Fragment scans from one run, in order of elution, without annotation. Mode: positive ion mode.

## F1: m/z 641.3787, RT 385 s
m/z (Th)     int
89.0603      8
133.0858     20
134.0889     6
146.0927     4
177.1137     5
227.2003     4
245.2276     5
307.2628     19
437.2452     4
482.2791     6
493.2603     4
525.2848     7
541.8273     4
569.3125     8
575.3163     4
607.3640     6
607.8502     8
608.3487     13
639.3737     15
639.6984     4
641.3761     100

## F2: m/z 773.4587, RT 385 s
m/z (Th)     int
89.0620      2
123.1151     2
133.0842     6
177.1119     3
226.9500     4
305.1530     1
307.2642     13
308.2646     5
437.2343     2
526.2902     1
569.3098     4
626.3433     2
627.0104     2
686.0718     3
701.3975     1
729.4323     7
729.7670     10
730.1002     4
730.4308     2
731.0900     1
737.4415     2
744.0981     1
770.7734     2
770.9512     1
771.3721     29
771.4473     5
771.7821     5
773.4576     100

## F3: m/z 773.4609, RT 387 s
m/z (Th)     int
89.0591      7
133.0845     11
177.1111     5
226.9477     4
306.2074     4
307.2663     16
308.2655     5
525.2845     5
657.3797     3
701.4016     3
729.4249     15
729.7624     11
730.0959     8
737.4489     11
737.9418     5
738.4511     3
758.7778     3
759.4524     3
770.1036     3
770.4435     4
770.9389     3
771.3669     41
771.4550     13
771.7816     7
773.4547     100

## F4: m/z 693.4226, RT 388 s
m/z (Th)     int
89.0594      3
109.1051     2
133.0850     5
175.0938     1
177.1133     2
199.1298     2
216.9208     1
226.9501     2
245.2273     1
307.2616     9
308.2658     1
525.2944     1
646.0469     2
646.3683     2
646.7236     3
670.7205     2
671.0547     2
671.3970     2
676.3989     2
690.0721     6
690.4087     13
690.7452     4
690.7971     1
691.0789     3
691.4257     5
691.7156     1
691.9036     2
693.4203     100

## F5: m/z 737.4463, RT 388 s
m/z (Th)     int
87.0448      2
89.0605      2
133.0848     5
166.0866     1
172.0920     1
177.1113     3
200.9525     1
227.1979     1
284.2009     1
307.2619     12
308.2668     3
481.2590     1
525.2849     1
569.3187     1
671.4026     3
671.9174     1
690.4125     1
711.4069     1
713.3969     1
714.7624     1
715.4249     1
734.1031     1
734.4368     4
734.7676     2
734.9195     1
735.1013     2
735.4343     3
737.4462     100

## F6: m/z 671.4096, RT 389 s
m/z (Th)     int
89.0585      2
95.0869      1
107.0850     2
128.9538     1
133.0847     4
167.1424     1
177.1125     2
263.2353     1
307.2621     14
427.2054     1
437.2385     1
481.2624     1
525.2914     1
537.2908     1
602.0174     2
602.3555     1
646.0478     5
646.3812     6
646.7174     7
647.0549     2
657.3682     2
668.0448     1
668.3983     1
669.3886     2
671.4074     100

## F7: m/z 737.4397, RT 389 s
m/z (Th)     int
89.0580      3
131.0671     1
133.0844     4
137.1308     1
177.1094     1
215.1272     1
307.2592     12
308.2608     2
309.2683     1
393.2074     1
437.2291     1
481.2529     1
525.2824     1
537.2893     1
625.3357     1
671.4017     1
671.9019     1
672.3992     1
690.0646     1
690.3923     1
690.7383     1
734.0941     2
734.4261     5
734.7570     2
734.9286     1
735.0956     1
735.4299     1
737.4374     100

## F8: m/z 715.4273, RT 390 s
m/z (Th)     int
89.0595      3
101.0584     1
109.0981     1
133.0845     5
145.0827     1
177.1095     2
221.1374     1
245.2219     1
263.2321     1
307.2595     12
308.2639     3
481.2528     1
525.2805     1
569.3054     1
646.0396     1
649.3896     1
649.8825     1
657.3642     1
675.4018     1
690.0612     2
690.4059     2
690.7336     1
712.4179     2
712.9163     1
713.4168     1
713.9147     1
715.4247     100

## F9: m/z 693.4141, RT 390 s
m/z (Th)     int
89.0581      3
95.0845      1
133.0839     4
145.0827     1
151.1465     1
175.1481     1
177.1100     2
221.1355     1
245.2254     1
307.2600     14
308.2651     3
481.2547     1
625.3357     1
636.3604     1
646.0372     2
646.3748     2
646.7095     1
675.3889     2
675.7244     2
676.0655     1
690.0671     10
690.4002     22
690.7349     11
690.9069     1
691.0695     5
691.4008     3
691.7364     1
693.4120     100

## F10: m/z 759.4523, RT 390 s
m/z (Th)     int
89.0578      2
133.0840     4
177.1095     2
245.2227     1
289.2464     1
307.2592     11
308.2633     3
525.2844     1
569.3062     1
693.4092     1
693.9081     1
734.4279     1
756.4427     1
756.9391     1
757.4503     1
759.4503     100

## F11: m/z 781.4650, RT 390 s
m/z (Th)     int
89.0586      2
133.0842     4
175.0931     1
177.1094     2
221.1346     1
307.2593     13
308.2621     3
525.2813     1
715.4255     1
715.9257     1
778.1149     1
778.4531     2
778.9572     2
779.4572     1
781.4633     100

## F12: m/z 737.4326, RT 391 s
m/z (Th)     int
81.0678      1
89.0579      2
95.0839      1
109.0991     1
133.0833     5
137.1298     1
177.1072     2
263.2317     1
307.2560     15
308.2604     3
671.3920     1
671.8933     1
690.3943     1
690.7305     1
719.4066     1
734.0825     2
734.4214     5
734.7515     2
734.9271     2
735.0875     1
735.4244     2
737.4301     100

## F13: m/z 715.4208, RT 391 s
m/z (Th)     int
89.0577      3
95.0826      1
109.0985     1
133.0824     5
134.0865     1
175.0923     1
177.1082     2
221.1329     1
245.2207     1
263.2311     1
307.2563     16
308.2600     3
309.2648     1
569.3022     1
646.0343     1
649.3826     1
675.3785     1
675.7251     1
690.0594     2
690.3929     2
690.7289     1
691.0614     1
712.4065     2
712.9095     2
713.4091     1
715.4174     100

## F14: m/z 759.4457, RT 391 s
m/z (Th)     int
89.0582      3
95.0826      1
109.0975     1
133.0825     4
145.0820     1
177.1072     2
221.1326     1
245.2209     1
263.2312     1
307.2563     14
308.2592     4
309.2677     1
693.4109     1
693.9087     1
734.4151     1
756.4336     1
756.9357     2
757.4360     1
759.4427     100

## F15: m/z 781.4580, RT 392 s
m/z (Th)     int
89.0576      3
95.0834      1
109.0979     1
133.0827     5
177.1082     2
245.2211     1
263.2306     1
307.2562     17
308.2589     3
309.2639     1
715.4160     2
715.9193     1
778.1113     1
778.4470     2
778.7819     1
778.9495     2
779.4457     1
781.4556     100

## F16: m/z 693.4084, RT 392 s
m/z (Th)     int
81.0672      1
89.0578      3
95.0831      1
101.0571     1
109.0983     1
123.1135     1
133.0823     5
177.1084     3
245.2197     1
263.2336     1
289.2447     1
307.2563     19
308.2608     4
393.1981     1
646.0331     2
646.3672     2
646.7037     1
675.3834     2
675.7189     2
676.0577     1
690.0585     11
690.3937     21
690.7277     11
690.8961     2
691.0621     5
691.3964     3
691.7308     1
693.4052     100

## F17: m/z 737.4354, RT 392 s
m/z (Th)     int
81.0679      1
89.0574      3
95.0831      1
109.0984     1
133.0829     5
177.1092     2
245.2236     1
263.2293     1
307.2568     15
308.2603     3
671.3974     1
671.8989     1
690.0616     1
690.3930     1
719.4172     1
734.0861     4
734.4219     8
734.7581     4
734.9250     2
735.0886     2
735.4238     2
737.4329     100

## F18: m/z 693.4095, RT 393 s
m/z (Th)     int
89.0577      4
95.0843      1
101.0575     1
109.1003     1
123.1140     1
133.0830     6
134.0859     1
145.0821     1
177.1079     3
245.2212     1
307.2582     21
308.2594     5
627.3702     1
646.0342     4
646.3691     3
646.7017     2
675.3899     4
675.7220     3
676.0560     2
690.0604     22
690.3961     37
690.7297     21
690.9025     2
691.0641     14
691.3945     5
693.4063     100

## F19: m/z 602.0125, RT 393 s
m/z (Th)     int
81.0687      2
89.0575      3
95.0833      2
133.0837     4
177.1077     3
263.2339     1
284.1883     2
284.6953     1
306.2032     1
307.2579     15
308.2624     3
350.2293     1
393.2012     2
437.2263     3
481.2516     2
525.2791     2
557.9811     4
558.3264     1
569.3063     2
600.0048     4
600.3384     5
602.0096     100

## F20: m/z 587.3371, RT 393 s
m/z (Th)     int
81.0678      2
89.0579      6
95.0832      2
109.0999     3
133.0843     5
177.1080     3
306.2061     3
307.2574     16
308.2576     3
349.1764     2
393.2032     2
437.2275     4
449.2272     2
481.2539     4
493.2452     2
525.2769     4
569.3032     2
583.8480     2
584.3408     2
585.3280     5
585.6631     5
587.3349     100

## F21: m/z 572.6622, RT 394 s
m/z (Th)     int
89.0572      6
95.0839      2
109.0984     2
133.0829     6
177.1089     2
195.1191     2
221.1311     2
245.2181     2
263.2331     2
284.1898     4
306.2042     4
307.2557     15
308.2608     3
328.2146     4
349.1750     2
361.1753     2
393.1998     3
481.2522     3
525.2806     4
528.6368     3
569.3038     3
570.6552     5
570.9911     3
572.6600     100

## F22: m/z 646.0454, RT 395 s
m/z (Th)     int
81.0676      2
89.0588      3
95.0837      2
133.0839     7
263.2374     1
307.2607     16
308.2654     5
393.2018     2
437.2377     2
449.2252     2
481.2586     2
525.2839     2
569.3064     2
581.3112     2
602.0201     5
602.3539     5
602.6812     3
644.0339     3
644.3718     4
646.0415     100

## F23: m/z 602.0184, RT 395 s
m/z (Th)     int
81.0691      2
89.0579      3
95.0847      2
109.1004     3
133.0856     6
175.1453     2
195.1216     3
213.1799     2
305.1573     2
306.2102     1
307.2587     15
308.2634     4
349.1790     2
393.2035     3
405.2039     2
437.2335     2
481.2556     2
525.2840     2
557.9991     3
558.3257     3
558.6547     1
569.3075     2
599.0016     2
600.0104     2
600.3489     6
602.0164     100

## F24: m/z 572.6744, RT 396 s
m/z (Th)     int
89.0601      14
107.0846     6
128.9550     8
133.0857     7
307.2598     22
371.1584     9
437.2387     7
481.2598     7
525.2812     7
526.2999     6
569.3160     9
569.6657     7
569.9982     10
570.3300     6
572.6713     100

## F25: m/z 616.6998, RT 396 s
m/z (Th)     int
89.0594      11
90.9785      6
133.0835     10
158.9645     6
216.9229     5
226.9550     7
267.9421     11
269.9345     11
307.2645     29
331.9558     6
333.9484     6
371.1521     6
393.9718     30
413.9800     15
415.9709     22
455.9837     39
457.9890     6
475.9930     24
477.9952     24
540.0058     77
558.0200     22
572.6722     7
602.0156     9
613.3557     28
613.6919     15
614.0356     7
616.6981     100

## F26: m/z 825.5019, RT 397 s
m/z (Th)     int
133.0864     2
177.1154     1
226.9519     3
289.2502     1
307.2610     12
754.9471     1
759.4615     6
759.9577     3
821.4857     2
822.5020     3
822.9791     2
823.4822     11
825.5069     100

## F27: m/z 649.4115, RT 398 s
m/z (Th)     int
549.3144     2
628.0337     2
631.3638     2
646.0500     3
646.3910     6
646.7110     4
647.3831     9
649.4128     100

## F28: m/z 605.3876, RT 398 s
m/z (Th)     int
194.9362     3
227.1996     3
584.0108     5
584.6743     4
602.0204     4
602.3756     8
602.6865     2
603.0255     3
603.3524     8
605.3853     100

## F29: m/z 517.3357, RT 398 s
m/z (Th)     int
227.2005     10
515.2812     4
517.3339     100

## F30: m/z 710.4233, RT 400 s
m/z (Th)     int
133.0860     10
227.2005     19
613.3444     6
707.3889     10
707.4527     10
708.4337     7
708.7512     5
710.4254     100

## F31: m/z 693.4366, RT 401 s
m/z (Th)     int
137.1343     7
147.1212     6
149.0237     8
199.1339     8
216.9211     5
218.9193     6
226.9501     9
307.2656     21
321.2428     6
448.2292     12
466.2329     7
613.3694     5
657.9156     6
690.4327     8
690.8970     5
691.4079     10
693.4370     100

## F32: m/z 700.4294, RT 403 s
m/z (Th)     int
89.0602      1
133.0861     1
144.0775     1
177.1128     1
307.2621     6
308.2650     1
343.2194     2
481.2639     1
612.3748     1
634.3876     7
634.8913     4
635.3935     1
635.8904     1
643.3766     1
697.4099     1
697.9156     1
700.4286     100

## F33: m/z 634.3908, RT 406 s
m/z (Th)     int
89.0604      1
133.0853     1
307.2632     7
308.2678     1
309.2732     1
568.3498     1
568.8521     1
630.4282     2
631.4306     19
632.4310     4
634.3898     100

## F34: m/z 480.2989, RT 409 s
m/z (Th)     int
80.9473      4
91.0546      3
133.0883     3
284.1960     2
284.6953     3
307.2610     8
328.2197     3
337.1992     2
480.2986     100

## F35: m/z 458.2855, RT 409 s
m/z (Th)     int
80.9487      3
252.8942     3
307.2628     10
441.2829     9
455.2733     4
458.2875     100

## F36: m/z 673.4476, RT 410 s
m/z (Th)     int
89.0582      1
227.2005     7
228.2031     1
607.3685     1
607.8657     1
670.3835     1
670.4153     1
671.4083     1
673.4479     100

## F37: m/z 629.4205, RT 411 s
m/z (Th)     int
133.0857     7
227.2000     100
228.2051     17
563.3386     12
563.8386     9
626.3733     6

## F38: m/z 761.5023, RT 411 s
m/z (Th)     int
199.1337     1
226.9468     2
307.2627     2
541.8372     1
563.3354     2
585.3603     1
607.3676     1
695.4269     1
758.4658     3
758.9427     1
759.4749     2
761.5018     100

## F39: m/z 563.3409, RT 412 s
m/z (Th)     int
89.0590      1
133.0879     1
227.2001     16
228.2029     3
333.1867     1
475.2930     1
497.3019     4
497.8013     2
498.3035     1
563.3405     100

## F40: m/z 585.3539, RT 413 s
m/z (Th)     int
87.0423      1
89.0610      1
128.9509     1
133.0868     2
144.0772     1
177.1108     1
227.1998     15
228.2040     3
233.0718     1
251.0809     1
277.0946     1
453.2705     4
453.7791     1
475.2874     12
475.7898     5
476.2827     2
483.2724     2
497.2987     7
497.8020     3
498.3159     1
505.2823     1
519.3159     12
519.8191     8
520.3217     2
527.3066     1
558.0100     1
582.0044     1
585.3535     100

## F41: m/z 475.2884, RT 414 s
m/z (Th)     int
89.0597      3
133.0857     2
227.2006     56
228.2045     9
472.2781     2
472.7810     2
475.2880     100

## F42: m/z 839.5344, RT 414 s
m/z (Th)     int
227.2006     1
228.2047     1
839.5350     100

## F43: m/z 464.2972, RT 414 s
m/z (Th)     int
89.0597      3
133.0846     3
227.2005     100
228.2042     19
333.1874     6

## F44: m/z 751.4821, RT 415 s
m/z (Th)     int
751.4828     100
751.8494     1
751.9446     1

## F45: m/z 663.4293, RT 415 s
m/z (Th)     int
463.2524     1
663.4309     100

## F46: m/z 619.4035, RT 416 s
m/z (Th)     int
419.2264     1
619.4047     100

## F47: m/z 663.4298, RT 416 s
m/z (Th)     int
663.4307     100
663.7745     1
663.8648     1

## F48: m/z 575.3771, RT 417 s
m/z (Th)     int
375.2001     1
575.3785     100

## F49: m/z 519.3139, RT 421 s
m/z (Th)     int
89.0585      1
227.2004     9
228.2074     1
307.2678     1
349.1787     1
393.1979     1
437.2335     3
443.3058     1
481.2645     5
487.3250     1
507.2732     2
517.3325     10
519.3137     100

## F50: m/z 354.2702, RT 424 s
m/z (Th)     int
80.9479      18
324.3274     25
352.2401     16
354.2694     100

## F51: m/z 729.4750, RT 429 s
m/z (Th)     int
158.9625     2
226.9507     3
227.2006     8
307.2641     2
663.4222     2
687.4908     2
691.6286     2
708.7556     4
709.0912     7
709.4214     3
709.7487     3
726.4218     2
727.4333     17
727.9315     7
729.4766     100

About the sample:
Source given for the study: Marine Sediment
Instrument: impact
Study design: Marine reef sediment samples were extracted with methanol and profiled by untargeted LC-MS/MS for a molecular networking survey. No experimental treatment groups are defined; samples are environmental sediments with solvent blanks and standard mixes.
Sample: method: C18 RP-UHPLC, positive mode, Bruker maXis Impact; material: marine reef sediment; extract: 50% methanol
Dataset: SEED Sediment Samples Dec 2018
